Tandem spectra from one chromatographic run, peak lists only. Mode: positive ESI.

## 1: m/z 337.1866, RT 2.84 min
vs >50%:
156.1395,337.1876
s 20-50%:
137.0963,139.1042,182.1299,235.1429,257.1330,277.1485,319.1707,335.1512
m 5-20%:
114.0885,120.0819,121.1019,125.0654,139.1348,143.1214,156.0862,157.1379,159.0635,159.1213,183.1122,199.1454,219.1332,226.0678,229.0268,231.1595,245.1475,305.0416

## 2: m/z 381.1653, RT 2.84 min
vs >50%:
381.1650
s 20-50%:
210.1170,223.1073,314.0955,363.1509,379.2031
m 5-20%:
141.0960,160.0547,160.1025,163.0770,168.0778,169.0641,187.1277,193.0860,209.0892,225.1585,226.0768,241.0768,274.2145,291.1380,297.1457,299.1849,317.1700,320.2168,339.1075,345.1169,345.1272,345.1408

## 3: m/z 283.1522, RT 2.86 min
vs >50%:
283.1514
s 20-50%:
121.0210,123.0423,124.0480,167.1098
m 5-20%:
112.0894,121.0670,132.1015,141.0323,144.9855,163.0721,174.9669,183.0800,185.0957,193.0502,195.1727,199.0788,205.1116,209.0866,210.1389,211.1361,221.0952,225.1167,240.8915,247.2038,254.0799,256.0295,265.1256

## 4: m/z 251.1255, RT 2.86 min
vs >50%:
251.1265
s 20-50%:
197.1195
m 5-20%:
105.0661,117.0914,121.0353,133.0990,137.0987,165.0899,166.1227,173.0990,174.1040,175.0697,179.0311,179.0764,181.0834,187.1088,188.0089,205.0774,207.1015,209.7869,223.0985,224.1021,233.1488,235.0943,235.1310,249.1080

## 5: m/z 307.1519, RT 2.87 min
vs >50%:
307.1529
s 20-50%:
305.1880
m 5-20%:
85.0671,99.0850,111.0733,127.0712,129.0748,139.0509,145.1054,147.0792,152.0572,181.0405,182.0790,198.0881,201.1268,216.1250,231.1385,239.0221,247.1349,266.0875,267.0955,269.1541,274.8383,278.0833,280.0095,289.1405,300.1160,303.2047

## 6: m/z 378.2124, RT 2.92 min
vs >50%:
378.2116
m 5-20%:
86.1040,99.0807,110.0699,113.0592,133.0595,180.1140,181.0507,182.0865,185.1660,201.1091,204.1025,213.1564,219.1002,235.0905,241.1442,246.0864,246.1582,249.1326,278.1688,284.0888,303.1274,319.1905,362.1717,363.1085,376.1895,376.2162,376.2275

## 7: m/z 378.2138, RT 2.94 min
vs >50%:
89.0561,97.0535,108.1417,113.0590,137.0564,159.0783,161.0941,163.0768,165.0818,172.0391,175.0877,177.1014,182.0544,185.1847,189.1265,202.1245,213.1166,213.1550,222.0522,245.1752,249.0822,256.2998,267.1664,278.1324,291.1273,343.2157,353.0585,359.2012

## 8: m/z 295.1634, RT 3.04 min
vs >50%:
295.1613
s 20-50%:
109.0195,139.0497,177.0669,277.1313
m 5-20%:
96.0926,98.0329,111.0458,113.0589,118.0422,120.0804,130.0696,133.0619,160.0745,166.0966,173.0357,176.0931,188.1531,200.0882,226.1333,226.1573,231.0573,243.1028,243.1463,253.0993,260.0885,271.0704,279.1164

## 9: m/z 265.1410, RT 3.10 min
vs >50%:
265.1418
s 20-50%:
209.1166
m 5-20%:
101.0630,114.0607,139.0806,165.0512,167.0580,167.1082,168.0815,173.0201,173.0622,181.1207,185.0954,189.0918,190.0573,191.0848,202.1105,203.0572,205.0886,205.1227,207.1384,209.0603,221.1274,223.0922,223.1385,248.1467,249.1557
w <5%:
223.0654

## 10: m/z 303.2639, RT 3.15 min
vs >50%:
267.1578
s 20-50%:
93.0676,131.0847,149.1366,158.0704,167.1061,170.0079,181.0403,184.1667,186.0368,186.0939,209.1165,210.1202,240.1654,240.1932,247.1189,249.1203,249.1490,250.1429,258.0758,267.1203,303.2663
m 5-20%:
121.1041,127.0711,132.0281,139.0525,143.1091,235.1642

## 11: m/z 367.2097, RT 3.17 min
vs >50%:
367.2099
s 20-50%:
193.0863,332.1833,335.2210,365.1907
m 5-20%:
123.0781,123.1157,124.1254,127.0755,127.1140,159.1015,181.0541,183.1017,205.1203,213.1173,214.1389,233.1504,247.1257,288.1187,292.0362,308.0931,331.1424,333.1640,337.1014,349.0820,352.2182,359.1740,365.1405

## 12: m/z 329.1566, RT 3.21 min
vs >50%:
329.1575
m 5-20%:
84.0416,107.0910,125.0588,126.0987,139.0643,139.1066,151.0348,151.1229,155.1125,159.1138,167.0710,204.1058,206.0737,211.0744,215.1948,222.1445,225.1047,230.0980,235.1338,248.1375,253.0817,293.1208,310.1956,313.1714,321.1654
w <5%:
169.0537,192.1021

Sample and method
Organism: Homo sapiens
Instrument: maXis
This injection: method: reverse phase C18, positive ESI, Maxis Impact II; clinical group: healthy; time: Week 8; material: skin swab, chest
Data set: Lululemon clothes study
Keywords: clothes, beauty
